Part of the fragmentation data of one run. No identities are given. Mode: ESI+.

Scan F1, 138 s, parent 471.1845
136.0821 (12), 137.0615 (10), 149.0429 (9), 161.0619 (9), 162.0908 (9), 181.0587 (10), 233.0814 (10), 234.0866 (13), 236.0942 (11), 243.0911 (10), 245.0349 (10), 253.0837 (9), 291.0851 (9), 303.0871 (10), 307.0203 (9), 415.1758 (10), 423.3527 (10), 471.1826 (100)

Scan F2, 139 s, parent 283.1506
95.0896 (5), 105.0327 (17), 155.0341 (4), 163.0792 (5), 168.0798 (5), 173.0029 (4), 175.0255 (4), 177.1534 (5), 182.0982 (5), 237.7652 (5), 246.1253 (5), 248.2455 (10), 265.1387 (12), 267.1529 (5), 270.0728 (5), 277.0753 (5), 281.1403 (6), 283.1491 (100)

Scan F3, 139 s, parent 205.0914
95.0496 (9), 105.0336 (33), 106.9575 (7), 107.9503 (8), 123.9458 (7), 145.0180 (5), 149.0937 (5), 151.0462 (9), 151.1120 (8), 153.0502 (9), 158.0607 (8), 158.9955 (8), 161.0647 (9), 177.0994 (8), 180.0045 (9), 183.0659 (13), 193.9896 (8), 205.0909 (100)

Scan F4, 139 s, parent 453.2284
105.0320 (7), 131.0530 (8), 148.0357 (8), 178.1243 (8), 233.1752 (8), 256.9971 (10), 262.0749 (7), 293.0940 (13), 347.1647 (13), 368.1720 (10), 398.9939 (8), 399.0907 (8), 407.1329 (9), 409.1744 (16), 431.7206 (7), 435.2171 (17), 436.2274 (13), 453.2337 (100)

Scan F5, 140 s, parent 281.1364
144.0510 (15), 145.0724 (17), 152.0446 (15), 157.1387 (17), 172.1290 (14), 181.0361 (16), 199.1078 (14), 215.0278 (26), 236.1292 (16), 258.9143 (20), 263.0868 (25), 264.1068 (14), 265.1401 (33), 270.0697 (15), 273.1543 (15), 279.0916 (34), 279.1678 (16), 281.1371 (100)

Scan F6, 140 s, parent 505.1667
158.9938 (10), 177.0510 (14), 181.0838 (11), 188.0726 (10), 205.0016 (13), 213.0770 (10), 233.0715 (13), 271.0982 (13), 337.0900 (11), 345.0765 (9), 355.3332 (10), 372.9978 (12), 373.1183 (12), 380.1725 (9), 407.1137 (11), 490.1532 (11), 503.2174 (16), 505.1695 (100)

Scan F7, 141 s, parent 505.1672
93.0709 (10), 135.0027 (11), 153.0562 (14), 215.0245 (9), 254.0859 (10), 283.1514 (15), 295.0909 (11), 295.2479 (9), 318.0821 (9), 327.1810 (9), 334.0955 (10), 337.1083 (9), 348.1136 (12), 350.0649 (13), 388.0038 (10), 410.1035 (11), 503.2722 (15), 505.1620 (100)

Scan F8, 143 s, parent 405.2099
131.0726 (8), 132.0646 (7), 149.0635 (14), 163.0768 (13), 194.0596 (8), 205.0293 (8), 229.0393 (10), 263.1582 (7), 267.0635 (6), 268.0792 (8), 279.0643 (7), 290.1221 (7), 307.0566 (7), 347.1685 (23), 348.1772 (8), 375.0983 (6), 386.0725 (6), 405.2103 (100)

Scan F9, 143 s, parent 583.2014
179.0363 (12), 225.0104 (12), 267.1171 (25), 267.1557 (100), 283.1511 (15), 297.1673 (12), 299.1302 (13), 337.0186 (9), 337.0718 (27), 337.1047 (89), 338.1039 (13), 339.1127 (14), 348.1365 (13), 362.0860 (9), 415.0699 (9), 456.0441 (9), 483.2724 (9), 583.1953 (59)

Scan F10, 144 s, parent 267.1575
131.0838 (5), 132.0908 (5), 139.0234 (5), 143.0897 (5), 151.0298 (6), 163.0759 (7), 166.1417 (8), 192.1145 (5), 197.0066 (5), 197.1224 (6), 201.8174 (7), 203.1287 (6), 205.0710 (5), 209.0392 (5), 243.0267 (6), 246.0825 (5), 265.1373 (6), 267.1588 (100)

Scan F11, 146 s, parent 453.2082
105.0341 (5), 133.0309 (5), 143.1027 (5), 175.0811 (5), 176.0683 (5), 209.1079 (5), 228.0531 (5), 239.1257 (8), 288.1535 (5), 301.0041 (5), 335.0681 (6), 375.4582 (7), 407.1432 (5), 426.1780 (5), 438.2227 (5), 451.0538 (7), 451.2124 (27), 453.2085 (100)

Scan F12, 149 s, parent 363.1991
91.0601 (4), 95.0487 (4), 109.1001 (4), 121.0184 (5), 164.0778 (7), 179.0249 (4), 179.1054 (4), 216.0869 (4), 237.0517 (5), 253.1301 (4), 264.0186 (4), 265.0109 (4), 296.0237 (5), 319.1130 (6), 321.1162 (4), 341.0971 (4), 356.1362 (4), 363.1992 (100)

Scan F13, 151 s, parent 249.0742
84.0833 (9), 97.0254 (10), 115.0759 (9), 117.0028 (8), 157.0541 (9), 161.1304 (9), 163.0277 (9), 163.0510 (9), 163.9658 (6), 187.0647 (8), 189.0961 (7), 192.0456 (7), 198.9524 (7), 207.0965 (13), 214.9888 (11), 215.0125 (7), 240.2135 (13), 249.0721 (100)

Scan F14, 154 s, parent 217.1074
89.0541 (12), 101.0538 (16), 105.0328 (100), 111.0414 (39), 129.0228 (15), 155.0705 (32), 160.0977 (14), 161.0011 (13), 173.0826 (62), 178.9988 (13), 181.0916 (16), 181.1210 (30), 187.9258 (13), 193.0409 (12), 195.0478 (45), 197.0126 (30), 204.0550 (21), 215.0195 (94)

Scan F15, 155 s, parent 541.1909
167.0710 (4), 181.0458 (6), 211.0648 (4), 211.1498 (4), 225.1118 (4), 265.0714 (5), 267.1524 (4), 287.0375 (4), 309.1497 (4), 337.1051 (12), 379.1663 (4), 498.4884 (7), 507.5026 (5), 523.2722 (4), 539.1811 (4), 539.2252 (5), 539.2709 (8), 541.1906 (100)

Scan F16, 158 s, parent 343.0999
81.0260 (3), 99.0380 (3), 105.0322 (11), 106.0371 (3), 113.0422 (3), 145.1095 (4), 155.0763 (3), 160.9945 (3), 163.0747 (100), 164.0807 (14), 181.0491 (20), 218.0687 (3), 262.0753 (4), 269.2050 (4), 292.1225 (3), 301.0163 (3), 341.1529 (7), 341.1892 (8)

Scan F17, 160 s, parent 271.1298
79.0563 (11), 120.0928 (13), 131.0811 (11), 153.0182 (11), 153.0913 (10), 161.0691 (16), 171.0329 (10), 195.0023 (10), 196.0824 (12), 198.1309 (11), 203.0423 (13), 215.0709 (9), 228.0698 (11), 233.0799 (12), 246.9808 (10), 251.0493 (11), 269.2092 (9), 271.1309 (100)

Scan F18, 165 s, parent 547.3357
89.0588 (14), 133.0853 (15), 151.0397 (5), 177.1118 (17), 221.1398 (7), 233.0793 (12), 238.0464 (5), 249.1107 (5), 307.1562 (7), 309.1317 (4), 328.1104 (5), 337.1046 (100), 338.1084 (15), 353.2231 (7), 417.1892 (4), 545.1985 (5), 545.3016 (4), 547.3361 (32)

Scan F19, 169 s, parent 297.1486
81.0712 (14), 89.0578 (17), 97.0309 (12), 105.0333 (11), 133.0469 (12), 133.0863 (40), 199.0757 (12), 211.0743 (22), 219.0805 (12), 223.0780 (22), 231.0816 (14), 237.0909 (42), 251.1030 (19), 258.0827 (32), 279.1378 (58), 280.1449 (12), 295.1432 (13), 297.1512 (100)

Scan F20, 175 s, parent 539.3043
135.0756 (5), 151.0416 (7), 183.0639 (5), 230.0643 (5), 267.1582 (5), 291.0952 (6), 310.0964 (6), 337.1108 (12), 362.1060 (5), 365.1338 (5), 432.1628 (5), 463.2326 (5), 464.0929 (5), 469.1917 (5), 517.1678 (6), 536.2213 (5), 537.1656 (5), 539.3057 (100)

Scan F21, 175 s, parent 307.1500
123.0406 (6), 130.0430 (6), 134.0929 (6), 135.0547 (5), 151.0403 (6), 207.1318 (6), 211.0709 (6), 215.8359 (7), 217.0831 (8), 235.1249 (6), 243.0690 (9), 253.1888 (6), 271.1525 (7), 274.0111 (6), 289.1459 (6), 291.1669 (6), 305.1356 (17), 307.1506 (100)

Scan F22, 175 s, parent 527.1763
140.0473 (3), 153.0554 (7), 154.0628 (3), 181.0499 (100), 182.0517 (11), 185.0814 (23), 186.0867 (3), 199.0618 (11), 325.0928 (8), 343.1034 (16)

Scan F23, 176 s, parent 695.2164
89.0606 (31), 133.0873 (31), 149.0569 (5), 177.1141 (9), 181.0500 (6), 244.2791 (5), 343.0948 (7), 359.1796 (6), 359.6892 (5), 365.1438 (5), 379.1962 (5), 383.1794 (5), 549.1577 (100), 550.1577 (32), 551.1636 (6), 679.4054 (28), 680.4055 (12), 695.2188 (96)

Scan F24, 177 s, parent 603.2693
181.0476 (3), 209.0515 (3), 227.0591 (13), 245.0702 (26), 263.0803 (31), 281.0919 (3), 337.1004 (2), 415.1649 (100), 416.1673 (22), 417.1672 (3), 433.1769 (5)

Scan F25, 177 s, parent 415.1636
119.0492 (4), 123.0769 (5), 153.0222 (8), 163.0402 (4), 171.0313 (11), 189.0430 (10), 209.0472 (8), 211.0952 (6), 219.0095 (4), 227.0585 (27), 245.0690 (49), 246.0740 (7), 263.0779 (57), 288.1272 (6), 300.6714 (4), 413.1331 (4), 413.1783 (4), 415.1639 (100)

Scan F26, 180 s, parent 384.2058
89.0599 (10), 133.0824 (6), 144.0795 (4), 149.0600 (3), 166.0913 (3), 167.0615 (3), 175.0911 (4), 207.0758 (3), 245.2997 (3), 255.1410 (3), 257.0746 (4), 265.0858 (3), 347.1473 (3), 373.7147 (5), 381.7060 (5), 382.1909 (12), 382.6925 (3), 384.2047 (100)

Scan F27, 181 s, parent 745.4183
232.0699 (10), 249.1124 (7), 283.0822 (5), 317.1445 (4), 330.0876 (4), 337.1081 (13), 353.1956 (4), 409.2204 (4), 429.1582 (33), 430.1582 (7), 431.0228 (4), 431.1663 (33), 501.2070 (8), 529.0956 (4), 575.2100 (4), 741.4741 (5), 743.4042 (4), 745.4219 (100)

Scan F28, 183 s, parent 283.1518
97.0584 (5), 105.0310 (4), 117.0754 (6), 125.0257 (4), 138.0935 (6), 144.0912 (5), 158.0631 (5), 177.1673 (6), 179.0834 (7), 199.0126 (5), 208.0821 (6), 209.1259 (5), 221.0363 (6), 237.0132 (5), 247.0603 (11), 262.1427 (5), 267.0528 (7), 283.1496 (100)

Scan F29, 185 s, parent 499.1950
107.0776 (7), 119.0885 (8), 139.0440 (7), 149.0592 (12), 195.1633 (7), 217.0796 (7), 229.1067 (7), 293.1487 (10), 337.1233 (10), 370.0261 (7), 380.0577 (7), 406.1341 (8), 413.7574 (7), 430.8918 (7), 454.2079 (7), 496.1537 (11), 497.1798 (100), 499.1921 (67)

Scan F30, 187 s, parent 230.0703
77.0387 (2), 105.0334 (58), 106.0373 (8), 145.0163 (3), 149.0598 (17), 150.0635 (12), 160.9916 (4), 163.0285 (7), 179.0017 (15), 181.0373 (6), 197.0125 (24), 198.0156 (2), 207.0550 (6), 212.0976 (3), 215.0224 (30), 216.0278 (2), 225.0659 (8), 230.0706 (100)

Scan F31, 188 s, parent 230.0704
77.0387 (3), 105.0333 (53), 106.0368 (7), 117.0015 (2), 145.0161 (3), 149.0603 (16), 150.0627 (13), 160.9908 (7), 163.0268 (7), 179.0009 (18), 181.0373 (6), 197.0135 (21), 207.0534 (5), 212.1001 (3), 215.0237 (29), 216.0249 (2), 225.0650 (11), 230.0703 (100)

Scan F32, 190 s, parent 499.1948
151.0383 (79), 152.0406 (7), 153.0550 (7), 154.0652 (4), 169.0489 (19), 179.0060 (5), 185.0794 (19), 186.0834 (4), 211.0621 (4), 267.0592 (7), 280.0982 (3), 281.1094 (4), 289.1419 (20), 295.0768 (9), 313.0929 (23), 415.1958 (3), 496.6897 (8), 499.1974 (100)

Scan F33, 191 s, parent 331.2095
105.0338 (11), 123.1180 (2), 149.0596 (100), 150.0641 (10), 161.1052 (2), 173.1151 (2), 190.0254 (2), 208.0716 (2), 210.0683 (3), 297.2082 (4), 301.1206 (2), 329.1471 (6), 329.1758 (6), 331.2098 (81)

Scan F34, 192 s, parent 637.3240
211.1229 (3), 269.1296 (3), 270.1335 (4), 271.1440 (11), 284.1548 (4), 285.1616 (10), 299.1761 (4), 321.1575 (5), 329.1538 (6), 343.1666 (45), 344.1730 (89), 345.1788 (24), 346.1752 (2), 469.2544 (20), 470.2577 (4), 512.2418 (9), 513.2455 (4), 637.3249 (100)

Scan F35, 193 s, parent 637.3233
211.1259 (3), 269.1274 (4), 271.1445 (7), 285.1602 (7), 286.1617 (3), 321.1626 (3), 323.1889 (4), 329.1456 (3), 337.0998 (3), 343.1652 (57), 344.1730 (100), 345.1440 (3), 345.1751 (20), 469.2583 (19), 470.2740 (8), 512.2471 (9), 513.2295 (3), 637.3201 (98)

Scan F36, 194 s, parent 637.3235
210.1258 (7), 257.0633 (8), 269.1382 (7), 271.1389 (13), 321.1289 (8), 322.1679 (16), 323.1490 (12), 325.1982 (11), 337.1048 (15), 341.1255 (8), 343.1680 (63), 344.1717 (100), 345.1707 (19), 469.2634 (13), 512.2338 (17), 621.3960 (6), 635.3449 (8), 637.3215 (92)

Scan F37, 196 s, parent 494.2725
89.0604 (16), 133.0846 (14), 177.1010 (6), 196.1170 (6), 232.1259 (11), 235.0848 (6), 237.0492 (5), 248.1927 (5), 254.1474 (8), 267.0579 (5), 276.1576 (8), 337.0971 (5), 483.2787 (6), 483.7865 (8), 491.2641 (19), 491.7587 (17), 492.2623 (11), 494.2681 (100)

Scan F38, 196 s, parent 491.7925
87.0430 (22), 89.0594 (47), 133.0869 (100), 177.1082 (18), 188.1060 (17), 210.1154 (43), 221.1581 (19), 232.1315 (44), 249.1472 (20), 279.1283 (21), 287.1694 (17), 339.1866 (18), 346.8957 (22), 405.1028 (19), 418.9766 (18), 483.2846 (27), 483.7841 (18), 489.1345 (23)

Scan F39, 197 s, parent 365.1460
167.0694 (35), 191.0690 (21), 197.0145 (35), 208.0914 (20), 215.0253 (23), 246.1247 (20), 251.1195 (27), 254.0813 (20), 309.1693 (47), 324.0036 (21), 334.1084 (23), 335.1824 (26), 344.6576 (26), 347.1823 (45), 358.1752 (20), 363.1754 (100), 363.2097 (22), 363.3131 (29)

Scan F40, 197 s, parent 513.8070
89.0599 (74), 133.0842 (92), 137.0916 (11), 177.1121 (32), 188.1032 (31), 193.1565 (13), 209.1136 (11), 210.1186 (16), 221.1301 (13), 243.1521 (15), 320.1862 (14), 391.2032 (11), 461.2666 (15), 502.8122 (11), 503.3184 (10), 505.2935 (100), 505.7926 (22), 511.3228 (15)

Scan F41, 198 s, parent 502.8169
80.0525 (13), 87.0459 (14), 89.0592 (100), 133.0836 (85), 144.0745 (20), 163.0793 (10), 166.0907 (52), 175.0981 (21), 177.1123 (84), 179.1094 (11), 188.1029 (40), 210.1189 (20), 221.1352 (30), 232.1274 (10), 243.1558 (26), 254.1432 (12), 265.1595 (22), 501.2672 (17)

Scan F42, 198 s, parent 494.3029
89.0591 (100), 102.0672 (15), 117.0884 (12), 124.0799 (20), 131.0797 (9), 133.0848 (66), 155.1005 (32), 163.0607 (10), 177.1120 (99), 199.1254 (13), 215.0177 (15), 221.1408 (48), 233.0794 (13), 243.1503 (13), 254.1477 (11), 267.0491 (11), 414.1123 (13), 492.2195 (14)

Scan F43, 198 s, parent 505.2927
89.0591 (100), 90.0621 (21), 117.0940 (13), 133.0872 (16), 144.0748 (19), 166.0882 (27), 177.1144 (36), 181.0519 (13), 188.1027 (13), 197.0067 (17), 210.1136 (32), 214.9972 (13), 221.1391 (42), 254.1428 (28), 283.0922 (24), 285.0163 (15), 390.1413 (15), 505.2987 (31)

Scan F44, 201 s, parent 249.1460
129.0519 (12), 132.0496 (7), 139.0677 (5), 141.0594 (4), 154.9039 (7), 166.1321 (10), 172.0298 (6), 187.0830 (6), 189.0545 (6), 191.1079 (6), 192.1069 (7), 197.0170 (5), 207.0957 (7), 215.1133 (9), 229.0353 (6), 230.0800 (4), 231.0352 (5), 249.1463 (100)

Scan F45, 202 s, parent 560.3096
89.0576 (7), 133.0867 (7), 144.0783 (7), 166.0892 (4), 177.1109 (4), 188.1035 (5), 232.1319 (2), 254.1416 (2), 276.1595 (3), 337.1059 (4), 549.3185 (7), 549.8224 (8), 550.3342 (3), 557.3036 (9), 557.8238 (10), 558.3094 (4), 558.3416 (4), 560.3123 (100)

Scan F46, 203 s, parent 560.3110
89.0603 (14), 144.0772 (4), 177.1131 (4), 221.1382 (5), 243.1013 (4), 254.1421 (12), 286.1428 (5), 316.1075 (4), 337.1059 (9), 390.6811 (4), 462.8065 (4), 517.1877 (5), 549.3246 (10), 549.8191 (8), 557.3058 (13), 557.8342 (10), 558.3359 (12), 560.3101 (100)

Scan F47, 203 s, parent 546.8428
89.0605 (11), 133.0862 (8), 166.0876 (5), 177.1105 (3), 188.1060 (5), 210.1173 (4), 221.1366 (5), 233.0810 (18), 265.1624 (2), 276.1661 (2), 309.0706 (2), 337.1047 (100), 338.1037 (12), 339.1093 (3), 343.1540 (2), 544.2654 (2), 544.3184 (5), 545.2982 (3)

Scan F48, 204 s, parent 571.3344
87.0460 (15), 89.0600 (69), 133.0849 (100), 166.0892 (24), 177.1098 (66), 178.1157 (14), 181.0524 (18), 188.1050 (36), 210.1122 (25), 221.1390 (17), 232.1258 (19), 243.1538 (17), 276.1573 (13), 283.1775 (15), 298.1722 (15), 365.1375 (61), 568.2734 (14), 571.3347 (17)

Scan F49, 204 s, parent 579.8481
89.0598 (50), 133.0868 (53), 166.0908 (24), 175.0963 (14), 177.1122 (30), 232.1297 (64), 233.0745 (21), 263.1473 (19), 267.1536 (23), 268.0851 (14), 276.1510 (14), 337.0978 (22), 365.1288 (24), 366.1398 (40), 568.8617 (17), 571.3322 (83), 571.8277 (32), 579.8406 (100)

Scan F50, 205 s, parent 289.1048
84.0814 (3), 111.0743 (3), 127.0057 (2), 130.0161 (4), 152.1608 (4), 186.0795 (2), 193.0945 (3), 204.1319 (4), 207.1410 (3), 210.1055 (4), 231.0579 (11), 233.0992 (3), 237.0784 (3), 249.1391 (4), 259.0916 (3), 265.0902 (3), 285.0655 (3), 289.1053 (100)

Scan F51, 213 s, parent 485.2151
107.0488 (5), 127.1121 (5), 168.0970 (10), 174.0832 (5), 183.0297 (5), 212.0304 (5), 282.0756 (5), 299.1111 (6), 331.0312 (5), 349.2405 (5), 393.6603 (5), 453.2620 (6), 467.2557 (7), 467.8985 (5), 475.2383 (9), 482.2256 (5), 483.3466 (7), 485.2163 (100)

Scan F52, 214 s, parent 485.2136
119.0540 (11), 133.0829 (13), 188.1049 (10), 205.1189 (9), 221.1228 (14), 234.0659 (13), 251.1072 (12), 254.1458 (17), 256.1497 (11), 261.1412 (12), 267.0555 (11), 372.1540 (12), 390.7080 (10), 423.1757 (17), 465.3122 (10), 482.2420 (30), 482.7018 (11), 485.2182 (100)

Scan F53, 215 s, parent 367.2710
109.0595 (3), 117.0893 (7), 151.0378 (3), 175.1306 (4), 177.0194 (3), 195.1005 (6), 203.0742 (3), 209.0087 (3), 234.1619 (3), 238.1570 (3), 271.2127 (3), 282.0763 (4), 307.1935 (3), 329.0971 (3), 349.1873 (4), 365.1369 (100), 365.1949 (13), 365.4101 (4)

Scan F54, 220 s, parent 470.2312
133.0885 (17), 180.1164 (11), 189.1108 (10), 226.0824 (9), 226.1058 (11), 226.1378 (9), 233.0776 (24), 238.1261 (10), 253.0701 (9), 261.1089 (26), 273.0706 (9), 281.1262 (16), 306.1487 (10), 327.1478 (9), 345.1476 (100), 346.1476 (15), 425.1419 (9), 470.2268 (32)

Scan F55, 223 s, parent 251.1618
99.0398 (11), 130.0712 (5), 155.1030 (6), 181.1084 (6), 187.0760 (10), 190.1362 (4), 197.0144 (4), 205.1205 (4), 209.0934 (6), 225.0925 (5), 229.0082 (4), 233.1547 (6), 233.1864 (4), 242.0374 (5), 249.1340 (4), 251.1627 (100)

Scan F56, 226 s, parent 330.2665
105.0315 (8), 107.0833 (6), 144.1371 (7), 149.0305 (4), 149.0590 (100), 150.0654 (7), 166.1261 (6), 184.1325 (20), 185.1375 (7), 198.1390 (5), 200.1675 (4), 202.1427 (14), 203.1386 (4), 265.1815 (5), 295.1950 (12), 295.2249 (6), 296.2283 (4), 330.2657 (19)

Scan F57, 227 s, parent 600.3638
133.0848 (10), 163.0803 (4), 168.0462 (5), 174.0845 (5), 175.0782 (4), 181.0524 (6), 191.0699 (6), 210.1195 (5), 233.0780 (5), 261.1103 (17), 337.1058 (6), 365.1381 (100), 366.1380 (10), 415.2653 (4), 417.1576 (10), 564.7349 (4), 597.3253 (7), 598.0276 (5)

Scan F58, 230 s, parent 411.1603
127.1154 (8), 137.0594 (10), 149.0602 (18), 207.2451 (9), 257.0445 (16), 263.2229 (9), 284.0571 (9), 289.1415 (15), 291.1221 (9), 293.1869 (9), 296.9992 (8), 328.1218 (9), 351.1425 (19), 375.2699 (9), 403.1943 (11), 409.2119 (18), 409.2465 (23), 411.1640 (100)

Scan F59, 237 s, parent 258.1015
105.0326 (16), 106.0368 (3), 117.0918 (9), 133.0169 (4), 160.9912 (9), 163.0746 (16), 164.0813 (13), 165.0784 (6), 178.9999 (19), 191.0526 (3), 197.0126 (30), 197.0829 (22), 198.0159 (3), 206.0875 (14), 209.0701 (4), 215.0228 (61), 233.0313 (4), 258.1020 (100)

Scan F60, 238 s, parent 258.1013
105.0332 (19), 117.0887 (8), 145.0694 (7), 154.0767 (4), 160.9915 (5), 163.0742 (21), 164.0767 (17), 179.0015 (27), 191.0582 (4), 197.0128 (47), 197.0834 (31), 198.0180 (5), 206.0863 (14), 209.0697 (9), 215.0239 (60), 233.0366 (5), 240.1284 (6), 258.1032 (100)

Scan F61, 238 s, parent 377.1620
160.9893 (3), 179.0008 (3), 197.0119 (10), 197.0804 (4), 206.0872 (2), 215.0226 (7), 258.1021 (100), 259.1046 (5), 260.1029 (2), 295.0869 (4), 313.0946 (3)

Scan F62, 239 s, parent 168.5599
81.9890 (12), 84.9570 (10), 91.0574 (8), 99.0800 (12), 105.0347 (100), 123.1182 (6), 131.0007 (8), 133.0166 (9), 148.0289 (10), 149.0067 (7), 155.0388 (20), 157.0530 (10), 163.0535 (8), 166.0507 (16)

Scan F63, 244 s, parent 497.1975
175.1087 (7), 189.0499 (5), 215.0466 (5), 249.1503 (6), 259.0934 (9), 261.1114 (100), 262.1217 (9), 269.0880 (6), 271.1444 (5), 295.0898 (6), 334.1096 (7), 377.1605 (15), 437.1843 (15), 494.2668 (8), 494.3271 (8), 495.2555 (7), 495.2969 (7), 497.2013 (80)

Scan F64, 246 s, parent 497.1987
95.0484 (7), 117.0686 (9), 123.0857 (5), 151.1143 (5), 175.1096 (8), 181.1052 (5), 235.1346 (4), 259.0908 (30), 260.0977 (8), 261.0832 (8), 261.1093 (68), 313.2490 (5), 317.1395 (7), 377.1549 (11), 437.1838 (23), 457.0807 (5), 476.2582 (5), 497.1981 (100)

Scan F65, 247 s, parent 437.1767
175.1122 (5), 217.1030 (4), 235.1344 (5), 239.1713 (4), 246.1399 (4), 255.1217 (3), 295.1507 (4), 317.1336 (9), 347.2696 (3), 377.1608 (9), 401.3043 (6), 411.9316 (3), 416.2415 (3), 435.0916 (5), 435.1169 (7), 435.1649 (100), 435.2638 (11), 437.1736 (61)

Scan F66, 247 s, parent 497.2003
117.0680 (5), 175.1112 (5), 210.9349 (4), 218.0249 (4), 245.1425 (4), 259.0933 (100), 260.0982 (11), 261.0683 (6), 261.1098 (49), 262.1069 (6), 265.1499 (4), 297.1744 (4), 303.0597 (5), 317.1325 (5), 437.1812 (11), 478.3278 (4), 495.2089 (5), 497.1999 (56)

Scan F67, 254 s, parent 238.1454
105.0326 (55), 106.0346 (9), 117.0888 (6), 135.0812 (5), 145.0974 (5), 148.0269 (5), 163.0754 (100), 164.0361 (4), 171.0477 (4), 178.1222 (18), 178.1687 (4), 179.1227 (6), 183.0707 (6), 209.0638 (5), 216.0691 (4), 219.1561 (4), 226.0995 (5), 238.1422 (25)

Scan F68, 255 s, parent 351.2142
79.0533 (5), 82.9906 (4), 99.0430 (4), 127.1169 (6), 129.0247 (4), 129.0851 (3), 149.0604 (3), 197.0146 (7), 213.0189 (4), 221.1182 (5), 222.0501 (5), 233.0248 (3), 248.0689 (4), 264.1221 (4), 331.2176 (3), 347.2277 (4), 349.1990 (12), 351.2162 (100)

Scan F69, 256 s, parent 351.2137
140.0791 (6), 166.0850 (4), 187.0355 (5), 194.0950 (8), 195.1030 (4), 203.1012 (5), 205.1326 (4), 215.0325 (6), 217.0610 (5), 224.0181 (4), 283.0282 (4), 296.1515 (5), 309.2472 (7), 315.2082 (5), 341.2399 (5), 346.0637 (4), 349.2015 (10), 351.2159 (100)

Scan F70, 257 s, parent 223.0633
123.0767 (42), 129.9973 (49), 130.9978 (82), 136.9332 (36), 139.1108 (52), 163.0291 (33), 176.9478 (43), 181.0386 (64), 183.0820 (45), 200.9230 (33), 202.0853 (39), 207.0318 (100), 207.1361 (49), 209.0086 (40), 210.0135 (55), 217.0030 (36), 217.0806 (48), 223.0627 (72)

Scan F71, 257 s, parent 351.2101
105.0346 (13), 149.0525 (5), 151.0944 (5), 179.1080 (8), 191.1078 (6), 201.1632 (5), 209.1137 (5), 223.0207 (5), 230.1357 (6), 273.0717 (5), 274.1343 (9), 313.0928 (8), 331.2052 (6), 331.2520 (5), 335.7432 (5), 349.1009 (6), 349.2005 (23), 351.2129 (100)

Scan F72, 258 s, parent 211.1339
79.0495 (4), 81.0330 (6), 93.0695 (3), 99.0464 (3), 105.0338 (34), 106.0039 (4), 111.0788 (6), 127.0408 (4), 149.0595 (100), 157.1024 (6), 175.1028 (4), 187.0760 (5), 187.0991 (4), 193.1201 (13), 194.0051 (3), 194.1126 (5), 205.0834 (4), 211.1325 (29)

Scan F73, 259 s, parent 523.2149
117.0721 (8), 125.0984 (8), 143.0894 (9), 147.1112 (8), 216.9813 (9), 253.1357 (8), 281.1745 (9), 337.1433 (8), 404.1777 (13), 447.2394 (8), 449.2962 (8), 463.1925 (25), 498.5044 (13), 520.2943 (12), 521.2728 (16), 521.2976 (17), 521.3546 (13), 523.2180 (100)

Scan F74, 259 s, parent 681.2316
175.1155 (3), 177.0890 (3), 229.1982 (3), 247.0858 (4), 263.0590 (4), 314.3613 (3), 332.1299 (5), 337.1043 (74), 338.1092 (16), 339.1053 (3), 343.1076 (3), 351.2047 (6), 351.2330 (3), 365.1364 (100), 365.1983 (5), 366.1392 (29), 367.1144 (29), 664.3661 (4)

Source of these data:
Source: Homo sapiens
Acquired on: maXis
Study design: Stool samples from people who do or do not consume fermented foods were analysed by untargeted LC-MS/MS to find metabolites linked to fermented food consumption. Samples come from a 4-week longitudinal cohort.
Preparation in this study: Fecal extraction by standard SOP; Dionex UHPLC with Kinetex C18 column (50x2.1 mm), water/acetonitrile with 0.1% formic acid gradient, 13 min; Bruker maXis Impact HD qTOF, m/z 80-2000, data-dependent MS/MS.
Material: feces
Project: Danone fermentation study
